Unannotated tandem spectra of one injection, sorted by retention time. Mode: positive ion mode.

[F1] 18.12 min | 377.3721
LARGE (>33%): 251.1741 / 293.1893. MEDIUM (8-33%): 185.0669 / 195.0775 / 199.0957 / 227.0950 / 252.1389 / 253.1431 / 279.1729 / 283.1104 / 294.2443 / 297.3142 / 307.1392 / 361.2678.

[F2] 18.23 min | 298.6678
LARGE (>33%): 149.1468 / 186.0842 / 227.2745 / 241.1782 / 262.9908 / 273.8232 / 275.2112 / 277.0532 / 280.0723 / 284.0344. MEDIUM (8-33%): 153.0843 / 199.2094 / 266.9593 / 285.2747.

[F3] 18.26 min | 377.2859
LARGE (>33%): 251.1593 / 293.1737. MEDIUM (8-33%): 157.1064 / 183.0284 / 226.9802 / 237.0826 / 252.2083 / 253.1776 / 297.1854 / 307.1291. SMALL (<8%): 191.0508 / 197.1342 / 249.2071 / 265.1089.

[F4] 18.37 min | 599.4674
LARGE (>33%): 423.2370 / 555.2014 / 580.2623 / 580.5029 / 580.9893 / 581.4427. MEDIUM (8-33%): 491.3679 / 511.0563 / 514.7786 / 519.2787 / 527.2404 / 537.2261 / 568.6494 / 583.3765.

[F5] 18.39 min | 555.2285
LARGE (>33%): 327.0946 / 371.2167 / 423.2025 / 455.3000 / 456.1458 / 475.2523 / 477.2117 / 496.9819 / 511.0602 / 512.1952 / 526.3307 / 532.3073 / 536.3877 / 537.1282.

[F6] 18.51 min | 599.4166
LARGE (>33%): 449.1421 / 484.8343 / 513.2054 / 536.2583 / 537.0789 / 551.7557 / 554.9174 / 555.2455 / 580.3077 / 580.5419 / 581.0560 / 581.4657 / 582.2546 / 582.5820.

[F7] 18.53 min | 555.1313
LARGE (>33%): 361.8932 / 473.3606 / 474.2617 / 475.2639 / 511.2065 / 527.9558 / 536.1771 / 537.3287. MEDIUM (8-33%): 283.0056 / 423.3326 / 455.3495 / 492.5723 / 507.5920 / 525.5714.

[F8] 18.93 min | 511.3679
LARGE (>33%): 385.2103 / 413.1974 / 452.6782 / 464.7959 / 467.3072 / 484.2976 / 485.8532 / 492.3964 / 492.8605 / 493.2841 / 494.0346 / 495.5004 / 507.3458 / 509.8162.

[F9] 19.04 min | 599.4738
LARGE (>33%): 330.3654 / 396.4280 / 507.0220 / 540.6781 / 543.3967 / 551.9594 / 554.1786 / 558.1071 / 561.8976 / 562.2628 / 566.6818 / 578.9304. MEDIUM (8-33%): 416.8964 / 580.2440.

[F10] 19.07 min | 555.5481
LARGE (>33%): 211.2408 / 329.2408 / 348.3032 / 363.8685 / 483.9592 / 493.2103 / 503.4632 / 511.3352 / 517.1621 / 536.1832 / 540.8350 / 547.4594 / 547.9908. MEDIUM (8-33%): 534.2426.

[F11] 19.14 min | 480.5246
LARGE (>33%): 444.2015 / 462.1972. MEDIUM (8-33%): 252.1960 / 426.2251 / 445.2074 / 463.1715 / 463.3563. SMALL (<8%): 205.1990 / 334.0796 / 378.1366 / 419.1211 / 440.1473 / 443.1129 / 467.3656.

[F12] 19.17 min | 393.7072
LARGE (>33%): 268.1424 / 269.1143. MEDIUM (8-33%): 251.0866 / 267.1457 / 335.1482 / 376.2885. SMALL (<8%): 173.0693 / 255.2332 / 269.2473 / 270.1319 / 283.2441 / 298.1783 / 322.2971 / 352.0844.

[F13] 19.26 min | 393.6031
LARGE (>33%): 268.0958 / 269.1895. MEDIUM (8-33%): 149.0357 / 167.9112 / 199.0074 / 267.2011 / 334.9282 / 375.2616. SMALL (<8%): 211.2235 / 223.0779 / 229.0376 / 283.1489 / 335.2444 / 351.1158.

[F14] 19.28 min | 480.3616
LARGE (>33%): 444.2226 / 462.2070 / 463.1926. MEDIUM (8-33%): 398.2495 / 426.1990 / 445.1618. SMALL (<8%): 221.1078 / 255.1364 / 320.0219 / 378.2618 / 416.2155 / 432.4593 / 444.8030 / 461.1949.

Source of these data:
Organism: Fungi
MS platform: amaZon X
Preparation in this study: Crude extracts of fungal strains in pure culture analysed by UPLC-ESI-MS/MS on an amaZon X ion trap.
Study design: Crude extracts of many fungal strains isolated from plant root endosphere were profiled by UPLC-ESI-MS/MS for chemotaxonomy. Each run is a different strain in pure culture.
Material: crude extract of pure fungal culture
Setting: root endosphere isolate
Method: UPLC-ESI-MS/MS, amaZon X
Title: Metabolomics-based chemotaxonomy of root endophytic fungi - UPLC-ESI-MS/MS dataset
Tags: Endophytes, Fungi
MassIVE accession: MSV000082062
